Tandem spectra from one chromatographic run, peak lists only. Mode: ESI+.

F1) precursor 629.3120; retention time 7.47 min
74.097 (100) / 124.100 (5) / 251.926 (6) / 259.168 (10) / 303.329 (11)

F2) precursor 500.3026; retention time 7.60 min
74.097 (100) / 119.010 (6) / 223.033 (10) / 223.053 (12) / 233.049 (7) / 273.250 (6) / 286.729 (7) / 362.910 (7) / 422.858 (7)

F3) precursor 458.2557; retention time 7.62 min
74.097 (100) / 303.322 (6) / 306.797 (4) / 333.196 (4)

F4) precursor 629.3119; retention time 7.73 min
74.097 (100) / 152.807 (3) / 224.856 (4) / 259.168 (11) / 303.328 (8)

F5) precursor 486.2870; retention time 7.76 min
74.097 (100) / 219.116 (17) / 219.144 (15) / 286.881 (5) / 303.333 (8)

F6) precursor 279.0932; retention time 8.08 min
115.964 (12) / 125.984 (3) / 128.000 (8) / 133.975 (5) / 146.011 (2) / 149.022 (2) / 155.996 (6) / 184.213 (1) / 201.046 (9) / 213.931 (2) / 219.057 (39) / 219.081 (2) / 220.187 (3) / 220.212 (1) / 231.943 (2) / 279.093 (100)

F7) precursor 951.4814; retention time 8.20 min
74.097 (100) / 88.000 (3) / 92.898 (3) / 257.025 (3) / 259.167 (25) / 287.199 (12) / 303.302 (4) / 303.338 (9) / 369.373 (3) / 717.029 (5)

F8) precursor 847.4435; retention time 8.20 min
74.097 (100) / 141.970 (6) / 223.042 (12) / 244.879 (6) / 259.168 (53) / 303.835 (5) / 431.103 (6) / 452.882 (5) / 517.064 (5) / 608.095 (5)

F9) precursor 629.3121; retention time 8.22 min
54.045 (3) / 63.026 (4) / 74.097 (100) / 80.043 (4) / 259.167 (11) / 303.337 (8) / 322.304 (4)

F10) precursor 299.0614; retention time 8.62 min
91.058 (13) / 115.964 (5) / 128.050 (5) / 140.118 (5) / 221.213 (11) / 268.995 (12) / 283.031 (13) / 285.027 (26) / 299.061 (100)

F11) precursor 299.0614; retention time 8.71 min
91.057 (10) / 221.208 (6) / 221.235 (7) / 223.026 (5) / 243.919 (4) / 281.051 (7) / 283.030 (13) / 285.029 (33) / 299.061 (100)

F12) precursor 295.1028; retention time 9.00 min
73.047 (18) / 91.058 (34) / 221.255 (4) / 225.043 (13) / 265.021 (6) / 266.999 (35) / 281.050 (16) / 283.030 (100)

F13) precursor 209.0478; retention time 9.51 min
185.928 (27) / 203.938 (100) / 209.047 (22)

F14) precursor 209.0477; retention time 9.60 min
68.992 (10) / 77.901 (11) / 128.092 (11) / 185.928 (31) / 203.939 (100) / 204.002 (11) / 209.048 (24)

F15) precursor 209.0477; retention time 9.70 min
87.986 (9) / 185.928 (27) / 203.938 (100) / 209.047 (24)

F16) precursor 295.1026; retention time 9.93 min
73.047 (18) / 91.058 (28) / 225.043 (12) / 265.020 (7) / 266.999 (34) / 281.051 (22) / 283.030 (100)

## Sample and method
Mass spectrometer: Q Exactive HF
Study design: Non-targeted metabolomics compares Pseudomonas donghuensis SVBP6 wild type with a mutant strain, sampled at different growth phases, to find a fungistatic metabolite. Medium-only controls and blanks are included.
This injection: run type: blank
Study: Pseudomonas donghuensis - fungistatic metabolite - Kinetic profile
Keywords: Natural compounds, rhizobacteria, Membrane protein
